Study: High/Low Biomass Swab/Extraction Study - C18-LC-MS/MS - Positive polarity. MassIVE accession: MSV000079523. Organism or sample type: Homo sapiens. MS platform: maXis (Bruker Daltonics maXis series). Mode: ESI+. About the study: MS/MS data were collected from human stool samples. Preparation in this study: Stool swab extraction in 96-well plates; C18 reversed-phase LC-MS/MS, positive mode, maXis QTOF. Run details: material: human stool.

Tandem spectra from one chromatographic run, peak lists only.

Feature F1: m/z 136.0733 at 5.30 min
79.016[15.7]
104.030[14.7]
109.058[10.1]
116.957[12.1]
120.004[17.0]
124.047[11.9]
126.042[18.6]
126.992[16.7]
130.089[15.5]
136.073[100.0]

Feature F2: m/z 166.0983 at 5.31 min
84.956[73.9]
97.987[72.3]
98.977[50.4]
122.074[53.8]
124.050[50.4]
124.086[73.9]
125.077[36.1]
125.984[100.0]
130.964[42.0]
143.996[51.3]
146.982[72.3]
152.041[54.6]
162.004[95.0]
166.099[87.4]

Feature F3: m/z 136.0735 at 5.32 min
104.020[22.2]
124.054[17.5]
126.064[24.1]
127.982[13.3]
133.047[13.3]
133.063[25.1]
134.024[21.9]
136.074[100.0]

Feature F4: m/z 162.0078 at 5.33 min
96.079[48.1]
101.976[42.5]
105.034[50.9]
110.013[21.7]
129.044[49.0]
143.108[33.0]
143.999[50.0]
147.037[100.0]
157.026[42.5]
162.006[53.8]

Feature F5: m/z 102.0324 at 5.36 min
79.017[100.0]
84.956[14.1]
87.869[3.3]
88.023[88.4]
91.031[21.7]
97.028[25.7]
100.033[20.3]
102.031[19.2]

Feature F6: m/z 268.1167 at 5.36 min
83.090[54.1]
87.049[100.0]
99.080[72.9]
127.111[49.4]
162.978[72.9]
164.107[72.9]
172.095[64.7]
186.116[48.2]
198.963[55.3]
205.047[45.9]
210.953[72.9]
211.208[62.4]
215.944[77.7]
268.117[97.7]

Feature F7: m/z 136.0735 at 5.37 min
95.072[18.7]
109.100[27.0]
124.032[36.1]
133.054[22.6]
136.073[100.0]

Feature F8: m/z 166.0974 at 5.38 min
84.960[30.2]
105.035[23.1]
113.988[29.3]
119.900[38.7]
120.085[24.9]
124.045[22.7]
124.085[28.9]
125.084[21.3]
125.985[100.0]
127.899[20.0]
141.999[29.3]
144.002[49.3]
164.071[23.1]
166.095[66.7]

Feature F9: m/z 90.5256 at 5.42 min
79.017[48.8]
80.014[43.9]
85.099[52.1]
88.025[100.0]

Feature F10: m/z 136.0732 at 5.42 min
89.058[13.8]
97.992[27.7]
98.075[15.0]
105.022[23.3]
117.960[26.1]
118.039[5.1]
119.065[19.8]
123.095[17.4]
128.985[17.4]
133.058[22.5]
136.073[100.0]

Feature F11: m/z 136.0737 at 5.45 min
80.116[2.0]
98.971[4.4]
102.977[23.3]
114.022[17.7]
124.049[29.7]
136.074[100.0]

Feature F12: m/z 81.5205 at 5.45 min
79.018[100.0]

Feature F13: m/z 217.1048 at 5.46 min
105.033[13.5]
132.994[17.5]
134.967[14.0]
139.971[12.0]
158.081[12.5]
173.860[16.2]
176.970[13.0]
181.056[17.2]
190.139[12.2]
198.106[13.2]
198.195[14.0]
199.140[20.2]
207.039[15.0]
217.106[100.0]

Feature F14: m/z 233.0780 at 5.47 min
87.043[7.6]
97.989[10.3]
105.033[8.1]
107.965[9.9]
151.935[10.5]
151.984[12.7]
158.927[11.1]
172.098[16.3]
173.097[10.7]
174.101[8.6]
184.070[9.3]
192.960[8.0]
217.111[12.7]
233.079[100.0]

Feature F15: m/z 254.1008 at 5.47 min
133.084[54.0]
158.077[33.0]
163.957[33.0]
170.025[29.0]
170.074[30.7]
172.096[100.0]
172.131[38.1]
194.077[27.8]
212.009[26.7]
213.007[32.4]
237.161[31.8]
239.149[34.7]
252.171[44.3]
254.100[79.5]

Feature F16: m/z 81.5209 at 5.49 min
79.018[100.0]
79.521[44.9]

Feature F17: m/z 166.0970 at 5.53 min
84.959[79.2]
87.039[31.7]
96.083[29.9]
105.035[28.1]
105.075[30.5]
119.089[38.4]
124.086[62.8]
125.086[37.8]
125.987[100.0]
143.996[59.1]
145.000[35.4]
152.988[31.7]
162.005[37.8]
166.098[58.5]

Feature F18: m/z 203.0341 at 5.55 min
101.069[74.6]
101.950[94.0]
116.998[58.2]
120.982[68.7]
130.091[62.7]
142.934[56.7]
144.988[70.2]
162.006[65.7]
162.030[65.7]
162.970[76.1]
174.182[85.1]
178.000[85.1]
183.051[88.0]
189.003[100.0]

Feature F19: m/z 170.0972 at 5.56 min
84.965[23.7]
87.041[3.3]
94.057[11.1]
124.039[12.3]
128.083[12.9]
131.003[13.8]
155.076[8.1]
164.041[12.0]
170.096[100.0]

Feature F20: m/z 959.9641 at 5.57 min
113.094[52.3]
136.078[46.9]
240.078[38.5]
249.108[41.5]
308.231[36.2]
379.151[56.9]
549.010[40.8]
668.283[43.1]
671.978[39.2]
775.965[37.7]
854.595[35.4]
866.967[67.7]
881.463[46.1]
959.975[100.0]

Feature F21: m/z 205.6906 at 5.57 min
97.066[68.7]
125.130[98.5]
137.128[82.1]
142.051[64.2]
143.077[95.6]
177.915[77.6]
184.083[100.0]
190.093[92.6]
192.993[97.0]
195.052[70.2]
195.965[76.1]
196.096[83.6]
196.118[61.2]
199.999[61.2]

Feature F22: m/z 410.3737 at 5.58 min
123.113[8.5]
163.146[7.9]
206.198[6.2]
303.306[6.3]
333.315[8.9]
338.340[13.6]
348.329[16.3]
349.331[8.0]
350.336[7.0]
358.313[8.7]
376.317[24.8]
377.322[17.0]
393.356[7.8]
410.374[100.0]

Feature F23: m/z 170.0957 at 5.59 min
93.059[10.9]
99.030[10.7]
124.021[11.7]
127.111[9.0]
128.043[15.3]
146.994[8.6]
149.152[4.2]
151.030[10.7]
159.090[12.2]
164.987[6.7]
170.097[100.0]

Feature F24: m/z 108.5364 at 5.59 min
86.004[73.2]
96.005[74.7]
97.026[100.0]
100.024[35.2]

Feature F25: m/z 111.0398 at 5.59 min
79.016[25.8]
80.020[47.9]
87.004[60.0]
88.023[100.0]
97.030[55.8]
98.014[37.9]
99.015[27.4]
106.035[26.8]

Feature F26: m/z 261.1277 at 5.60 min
89.062[68.8]
138.002[49.4]
169.015[37.7]
183.105[49.4]
186.962[27.3]
187.100[58.5]
203.027[74.0]
203.935[71.4]
204.171[90.9]
220.018[74.0]
230.950[72.7]
232.045[48.1]
236.943[100.0]
243.156[81.8]

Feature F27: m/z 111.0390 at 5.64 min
79.014[31.1]
87.004[32.8]
88.023[100.0]
96.011[25.0]
97.013[36.7]
97.028[68.3]
98.018[28.9]
99.013[31.1]
109.019[6.1]

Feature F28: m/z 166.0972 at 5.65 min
84.910[17.6]
84.961[68.3]
105.031[18.9]
108.047[23.2]
120.982[15.5]
124.086[91.0]
125.083[36.5]
125.987[48.5]
131.930[18.0]
143.995[35.6]
149.076[18.9]
162.008[18.9]
162.882[23.6]
166.098[100.0]

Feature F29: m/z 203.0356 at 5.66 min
84.958[42.7]
90.976[58.2]
126.985[26.4]
141.001[48.2]
143.996[42.7]
145.005[46.4]
146.022[29.1]
154.048[46.4]
160.991[72.7]
162.012[100.0]
171.019[50.0]
171.113[59.1]
178.999[60.0]
190.027[61.8]

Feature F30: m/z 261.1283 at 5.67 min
97.904[24.7]
143.996[19.9]
159.886[12.1]
179.995[20.3]
184.863[19.0]
185.854[22.1]
203.059[15.6]
205.086[21.6]
214.014[21.2]
215.059[21.2]
221.042[19.0]
237.014[13.9]
242.107[17.7]
261.129[100.0]

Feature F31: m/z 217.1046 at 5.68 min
97.062[17.4]
105.045[18.4]
131.976[14.9]
133.929[30.2]
135.966[16.0]
144.113[31.2]
149.988[23.8]
158.083[23.8]
159.085[22.7]
172.102[26.2]
180.072[27.7]
193.123[16.7]
213.011[16.0]
217.105[100.0]

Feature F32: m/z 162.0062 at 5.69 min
83.975[50.0]
84.971[53.3]
85.963[56.5]
97.994[60.9]
101.958[45.7]
115.053[58.7]
116.003[65.2]
124.993[41.3]
138.037[64.1]
142.962[43.5]
143.991[100.0]
145.050[64.1]

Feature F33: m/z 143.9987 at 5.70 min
84.962[100.0]
97.994[81.6]
101.950[48.7]
104.008[52.6]
121.964[42.1]
121.981[71.0]
122.018[82.9]
126.950[50.0]
135.126[15.8]

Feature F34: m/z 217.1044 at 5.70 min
87.043[25.1]
97.099[22.0]
132.042[26.0]
151.982[23.3]
160.994[17.5]
175.942[22.4]
176.087[17.9]
193.001[15.7]
193.867[17.9]
198.041[20.6]
207.056[27.3]
213.000[22.9]
213.927[20.2]
217.107[100.0]

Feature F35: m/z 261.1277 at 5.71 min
176.975[11.9]
184.091[8.6]
198.957[9.8]
203.029[20.8]
217.117[7.7]
219.025[8.4]
219.255[12.6]
221.151[13.0]
227.164[7.9]
237.066[14.0]
243.153[10.0]
259.113[10.7]
259.157[9.6]
261.129[100.0]

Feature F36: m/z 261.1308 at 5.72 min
94.944[9.0]
123.082[11.6]
125.030[8.4]
142.087[9.5]
160.987[10.0]
178.994[10.0]
184.985[10.2]
188.026[10.9]
194.005[12.0]
203.034[8.6]
203.079[9.8]
226.024[10.2]
226.150[11.8]
261.130[100.0]

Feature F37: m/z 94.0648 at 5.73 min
74.992[57.0]
80.033[67.0]
83.039[15.0]
92.104[23.0]
94.065[100.0]

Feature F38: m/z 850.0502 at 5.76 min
199.168[38.5]
400.711[37.1]
465.511[41.3]
482.884[37.8]
497.454[38.5]
506.487[46.9]
532.904[37.1]
563.985[40.6]
571.765[43.4]
605.058[43.4]
665.177[42.7]
762.741[38.5]
808.001[100.0]
850.047[37.8]

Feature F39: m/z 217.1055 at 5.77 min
109.102[14.3]
133.973[17.2]
145.074[10.2]
156.070[9.8]
158.082[12.2]
172.095[13.4]
181.088[10.4]
195.045[11.8]
196.118[11.8]
198.053[13.6]
203.212[17.9]
204.088[14.7]
205.132[11.6]
217.106[100.0]

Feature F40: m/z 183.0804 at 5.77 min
85.099[42.1]
105.035[91.0]
126.060[38.4]
140.122[47.4]
140.996[42.8]
141.166[57.1]
141.959[41.4]
142.965[39.8]
143.008[39.8]
143.995[63.1]
153.959[62.4]
159.969[45.9]
162.010[81.2]
183.079[100.0]

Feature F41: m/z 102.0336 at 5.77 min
78.900[15.2]
78.953[3.4]
79.016[49.4]
79.046[3.2]
79.913[4.6]
81.108[2.3]
84.963[34.8]
88.023[100.0]
91.028[20.1]
92.097[12.6]
97.030[14.9]
98.028[19.3]
100.033[24.7]

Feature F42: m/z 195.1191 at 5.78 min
116.000[35.2]
119.035[46.3]
124.993[34.3]
128.965[38.0]
129.098[47.2]
133.084[44.4]
136.074[100.0]
139.025[48.1]
154.974[45.4]
157.023[41.7]
172.957[50.0]
173.098[49.1]
174.117[51.9]
176.032[62.9]

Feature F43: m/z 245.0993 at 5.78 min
101.948[44.3]
122.065[41.2]
130.082[50.5]
172.100[40.2]
186.109[100.0]
186.945[46.4]
187.008[37.1]
187.053[48.4]
195.017[54.6]
204.014[73.2]
205.012[53.6]
221.149[53.6]
222.028[45.3]
226.177[45.3]

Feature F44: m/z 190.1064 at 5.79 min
84.960[49.6]
87.045[83.4]
88.078[41.7]
90.978[36.7]
105.960[32.4]
130.088[36.7]
140.091[59.0]
158.006[38.1]
167.981[35.3]
174.070[42.5]
176.021[32.4]
176.999[47.5]
180.136[36.7]
190.105[100.0]

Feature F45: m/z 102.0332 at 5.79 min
78.997[17.7]
79.017[59.8]
80.954[12.4]
81.017[13.8]
85.026[11.5]
88.022[100.0]
88.998[8.7]
91.011[5.6]
91.963[5.3]
91.982[2.5]
93.982[16.6]
97.029[18.3]
99.883[11.5]

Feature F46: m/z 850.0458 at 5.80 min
212.159[34.5]
334.700[31.6]
388.170[37.4]
525.572[30.4]
563.955[35.7]
604.187[31.0]
655.378[43.3]
763.702[35.1]
778.242[33.9]
807.987[100.0]
814.099[46.2]
825.107[31.0]
841.538[34.5]
850.035[42.7]

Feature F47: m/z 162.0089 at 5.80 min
84.959[100.0]
84.972[83.6]
97.965[65.7]
121.072[76.1]
125.093[43.3]
139.006[29.9]
139.978[82.1]
143.998[65.7]
146.058[79.1]

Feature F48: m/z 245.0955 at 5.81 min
101.057[100.0]
107.072[46.9]
162.119[54.1]
166.980[50.0]
167.005[58.3]
170.048[58.3]
172.097[60.4]
186.022[57.3]
186.109[47.9]
187.002[63.5]
189.126[43.7]
212.136[62.5]
215.018[61.4]
221.151[54.1]

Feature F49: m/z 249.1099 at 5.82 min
111.014[49.5]
124.085[100.0]
138.135[43.3]
178.996[49.5]
186.003[58.7]
186.125[52.6]
203.994[49.5]
206.930[46.4]
207.044[44.3]
207.107[54.6]
226.015[43.3]
237.093[69.1]
238.043[36.1]
249.108[92.8]

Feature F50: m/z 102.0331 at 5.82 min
79.017[57.5]
79.874[5.9]
84.960[16.6]
88.023[100.0]
88.122[5.5]
91.026[1.6]
96.087[10.1]
97.029[33.6]

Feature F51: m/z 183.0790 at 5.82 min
97.969[39.2]
105.033[39.9]
113.966[38.6]
124.054[41.1]
139.018[40.5]
140.053[45.6]
141.079[38.0]
141.956[63.3]
151.071[38.6]
159.966[100.0]
167.110[41.8]
171.032[37.4]
175.039[41.1]
183.076[51.9]

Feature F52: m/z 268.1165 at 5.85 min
81.067[85.5]
149.057[73.9]
153.091[72.5]
186.111[88.4]
203.087[81.2]
204.975[66.7]
208.093[100.0]
211.112[68.1]
212.139[94.2]
229.210[72.5]
235.977[66.7]
245.076[68.1]
249.151[88.4]
262.990[88.4]

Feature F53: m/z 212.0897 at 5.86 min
105.035[100.0]
107.072[70.5]
130.085[85.3]
144.101[60.0]
149.059[100.0]
150.064[62.1]
151.064[53.7]
153.978[62.1]
154.001[56.8]
157.028[65.3]
162.007[50.5]
178.953[66.3]
197.125[71.6]
200.064[60.0]

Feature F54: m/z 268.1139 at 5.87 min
124.120[60.4]
132.990[41.7]
133.084[51.0]
149.055[43.8]
157.053[67.7]
174.952[46.9]
184.086[40.6]
186.115[100.0]
194.141[87.5]
235.114[44.8]
251.196[42.7]
252.110[47.9]
259.045[50.0]
268.118[87.5]

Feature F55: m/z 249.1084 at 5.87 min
124.087[69.0]
124.988[66.2]
129.007[59.1]
154.937[52.1]
173.079[54.9]
190.073[76.1]
191.026[52.1]
192.960[33.8]
205.029[76.1]
207.096[46.5]
209.011[93.0]
231.058[100.0]
231.173[50.7]

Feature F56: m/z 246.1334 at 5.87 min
101.061[64.8]
161.972[65.9]
172.097[100.0]
186.114[48.3]
187.068[43.9]
187.092[42.8]
189.118[52.7]
194.133[65.9]
199.187[49.4]
203.140[64.8]
204.020[51.7]
206.033[41.7]
215.117[50.5]
246.137[58.3]

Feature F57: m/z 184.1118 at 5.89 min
97.062[30.9]
101.952[38.3]
103.009[38.9]
104.876[28.4]
105.032[41.4]
107.090[35.2]
113.072[29.6]
124.076[35.2]
126.004[40.1]
131.974[31.5]
159.973[54.9]
167.015[29.6]
169.090[29.0]
184.114[100.0]

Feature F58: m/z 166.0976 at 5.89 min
82.029[19.1]
84.959[49.1]
105.031[42.7]
112.965[21.8]
124.094[50.9]
125.090[27.3]
125.985[40.0]
136.084[20.9]
138.997[20.0]
143.998[37.3]
146.979[20.0]
149.069[25.9]
153.993[36.4]
166.098[100.0]

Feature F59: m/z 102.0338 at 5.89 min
79.017[78.9]
84.959[19.7]
88.024[100.0]
90.033[4.2]
91.029[14.8]
97.005[25.3]
97.024[19.4]

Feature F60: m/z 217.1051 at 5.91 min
84.055[37.0]
97.998[26.0]
135.101[39.1]
136.087[25.5]
136.986[37.0]
137.065[30.7]
158.083[35.4]
183.100[34.4]
189.129[27.1]
195.045[30.2]
196.132[27.6]
208.064[33.3]
215.129[30.2]
217.108[100.0]

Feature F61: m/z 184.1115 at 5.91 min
75.955[38.1]
84.962[30.4]
95.082[34.8]
97.971[48.1]
100.925[32.6]
105.035[46.4]
115.981[29.8]
124.087[35.9]
125.990[44.2]
139.121[30.4]
143.999[30.4]
159.968[32.1]
162.010[53.0]
184.111[100.0]

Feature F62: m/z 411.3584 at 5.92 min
105.033[23.2]
149.057[22.8]
221.930[26.5]
261.127[24.3]
285.049[24.6]
303.066[22.8]
313.209[24.3]
319.132[22.8]
349.289[26.8]
351.358[28.7]
368.361[23.2]
382.655[25.4]
389.994[23.5]
411.359[100.0]

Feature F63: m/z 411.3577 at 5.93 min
107.094[17.2]
111.119[14.3]
137.137[19.6]
147.121[17.2]
177.168[13.2]
234.961[12.4]
278.133[12.4]
280.143[20.3]
304.191[12.4]
351.138[22.5]
351.954[12.1]
376.322[16.8]
377.322[17.9]
411.358[100.0]

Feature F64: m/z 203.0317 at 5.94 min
87.041[45.6]
87.869[44.7]
101.057[57.0]
105.047[60.5]
130.080[48.2]
142.044[57.9]
143.998[47.4]
149.018[50.9]
154.080[68.4]
162.009[100.0]
162.955[45.6]
178.992[61.4]
179.998[50.9]
189.118[44.7]

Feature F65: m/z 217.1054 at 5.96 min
132.042[21.6]
133.970[15.7]
149.093[18.1]
158.080[17.1]
160.087[16.7]
171.993[21.9]
174.968[15.3]
175.104[19.2]
192.880[16.7]
193.001[16.0]
193.139[29.6]
203.912[17.4]
215.085[18.1]
217.103[100.0]

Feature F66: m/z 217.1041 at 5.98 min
105.028[52.9]
105.900[58.8]
106.037[31.8]
130.964[51.8]
134.074[82.3]
140.996[52.9]
158.081[49.4]
161.072[58.8]
164.035[45.9]
169.983[100.0]
180.144[62.3]
208.957[56.5]

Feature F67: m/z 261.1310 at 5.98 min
84.969[56.2]
101.952[56.2]
130.085[98.7]
160.999[57.6]
166.064[60.3]
166.099[100.0]
185.142[86.3]
202.065[49.3]
205.078[45.2]
217.990[54.8]
237.093[54.8]
238.034[49.3]
245.107[82.2]
250.157[58.9]

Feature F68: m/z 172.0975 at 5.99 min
87.046[69.9]
93.049[60.2]
112.062[64.5]
114.098[63.5]
143.072[40.9]
154.094[33.3]
172.095[100.0]

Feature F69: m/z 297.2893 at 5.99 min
85.064[81.5]
97.103[65.0]
123.115[50.5]
135.121[55.3]
139.999[45.6]
144.001[53.4]
144.144[45.6]
184.961[50.5]
203.093[51.5]
237.219[48.5]
251.064[63.1]
279.162[67.0]
281.215[56.3]
297.285[100.0]

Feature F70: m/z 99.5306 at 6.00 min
79.017[61.3]
87.004[23.4]
88.023[100.0]
97.007[23.0]
97.026[50.0]
98.016[26.1]

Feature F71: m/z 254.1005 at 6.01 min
87.047[65.2]
139.111[32.4]
149.140[34.3]
172.097[90.0]
173.098[24.8]
181.162[21.4]
182.119[29.5]
195.103[27.6]
202.043[22.9]
213.098[21.9]
215.123[22.4]
236.066[28.6]
237.228[29.1]
254.099[100.0]

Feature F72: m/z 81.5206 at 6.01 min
79.016[100.0]
79.225[15.3]
79.884[10.7]

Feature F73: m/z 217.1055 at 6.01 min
99.913[38.9]
102.063[34.0]
124.081[35.8]
133.968[25.9]
135.968[30.9]
136.965[33.3]
158.073[32.1]
172.011[43.8]
174.944[28.4]
174.997[33.3]
192.982[25.9]
205.098[42.6]
207.027[29.6]
217.104[100.0]

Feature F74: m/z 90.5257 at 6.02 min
79.017[82.7]
79.902[8.7]
80.036[28.3]
87.002[20.1]
88.023[100.0]

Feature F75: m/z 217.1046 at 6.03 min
96.938[19.4]
101.059[25.0]
105.033[51.1]
106.068[27.2]
158.044[9.4]
158.084[23.9]
171.985[22.8]
173.108[22.8]
182.108[59.4]
192.982[18.9]
193.991[38.9]
194.110[33.3]
204.063[23.9]
217.104[100.0]

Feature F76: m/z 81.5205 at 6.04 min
79.016[100.0]
80.016[53.4]

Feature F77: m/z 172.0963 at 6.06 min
84.962[87.8]
87.043[54.9]
89.955[50.0]
111.086[100.0]
114.096[68.3]
128.110[75.6]
130.008[40.2]
130.082[61.0]
131.928[48.8]
137.028[57.3]
149.940[74.4]

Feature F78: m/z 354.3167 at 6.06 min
111.077[44.6]
121.102[40.9]
127.104[40.0]
194.987[41.8]
212.093[52.7]
257.231[56.3]
283.179[55.5]
295.267[49.1]
296.987[42.7]
313.285[44.6]
320.256[40.9]
331.204[59.1]
331.304[100.0]
332.242[58.2]

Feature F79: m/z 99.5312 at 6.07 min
78.999[39.0]
80.018[59.3]
87.008[44.7]
88.025[100.0]
97.029[52.8]

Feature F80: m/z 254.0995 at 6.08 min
114.094[17.3]
129.089[17.0]
140.077[16.7]
163.074[15.8]
172.097[100.0]
173.100[18.5]
197.122[16.4]
217.199[19.7]
218.275[18.2]
220.124[20.9]
220.212[20.6]
239.143[16.7]
241.025[20.6]
254.101[76.1]

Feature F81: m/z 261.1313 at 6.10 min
101.065[18.2]
142.929[26.1]
144.003[24.3]
161.009[27.5]
173.124[16.8]
184.098[26.4]
203.013[25.4]
209.147[17.9]
213.961[17.5]
228.960[21.4]
237.023[17.1]
243.206[17.9]
250.997[18.9]
261.132[100.0]

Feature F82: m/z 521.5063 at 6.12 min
97.027[37.9]
172.095[45.0]
233.082[47.9]
285.170[39.3]
292.168[47.9]
337.101[47.9]
355.113[45.7]
363.070[51.4]
394.973[35.7]
401.340[37.9]
412.130[36.4]
498.490[100.0]
501.170[37.9]
501.782[42.8]

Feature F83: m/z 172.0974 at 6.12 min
114.090[100.0]
125.986[78.3]
131.933[65.0]
137.051[48.3]
155.109[76.7]
166.018[61.7]
167.947[58.3]

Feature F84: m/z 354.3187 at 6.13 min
146.127[64.7]
149.132[70.6]
169.139[75.0]
194.097[70.6]
295.191[72.1]
299.043[88.2]
303.090[100.0]
309.321[73.5]
320.270[61.8]
328.023[64.7]
329.292[66.2]
331.296[97.1]
332.301[73.5]
334.380[72.1]

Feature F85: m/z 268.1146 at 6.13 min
98.981[62.1]
101.057[75.8]
126.127[53.7]
149.130[58.9]
163.077[65.3]
163.146[71.6]
172.096[84.2]
186.111[48.4]
192.176[64.2]
198.974[57.9]
221.161[68.4]
237.136[53.7]
247.078[56.8]
268.117[100.0]

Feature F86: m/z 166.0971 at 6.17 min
84.959[46.9]
114.840[1.9]
121.970[14.9]
124.036[19.7]
124.087[36.4]
125.986[64.0]
126.988[25.3]
143.996[100.0]
145.021[23.8]
148.097[25.3]
149.008[18.2]
150.003[26.0]
163.021[14.5]
166.099[24.5]

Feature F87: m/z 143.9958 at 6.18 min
101.113[100.0]
102.966[67.6]
103.051[47.3]
103.951[66.2]
104.008[67.6]
121.967[77.1]
123.977[47.3]
125.988[79.7]
131.964[85.2]
141.050[86.5]

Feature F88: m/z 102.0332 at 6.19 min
79.018[36.9]
82.024[9.7]
84.962[9.8]
88.023[100.0]
88.050[3.6]
90.029[3.0]
91.028[10.1]
92.865[7.2]
96.978[9.0]
97.028[6.3]
99.871[4.5]
100.034[9.0]

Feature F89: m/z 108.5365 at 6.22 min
94.828[15.0]
97.516[28.1]
97.994[25.0]
98.014[27.5]
98.512[100.0]

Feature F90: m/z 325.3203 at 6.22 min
121.021[28.9]
130.062[26.4]
170.967[26.4]
208.090[33.3]
212.087[30.8]
213.197[36.5]
223.078[31.4]
233.103[26.4]
278.084[36.5]
283.176[35.8]
285.284[27.1]
295.198[29.6]
312.051[28.3]
325.321[100.0]

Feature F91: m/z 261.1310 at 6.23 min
109.097[9.3]
150.061[12.6]
170.152[9.1]
178.093[10.5]
183.089[12.8]
186.109[12.1]
203.059[9.5]
208.150[11.4]
214.913[10.9]
219.210[10.5]
222.001[9.1]
239.069[11.9]
239.109[14.2]
261.131[100.0]
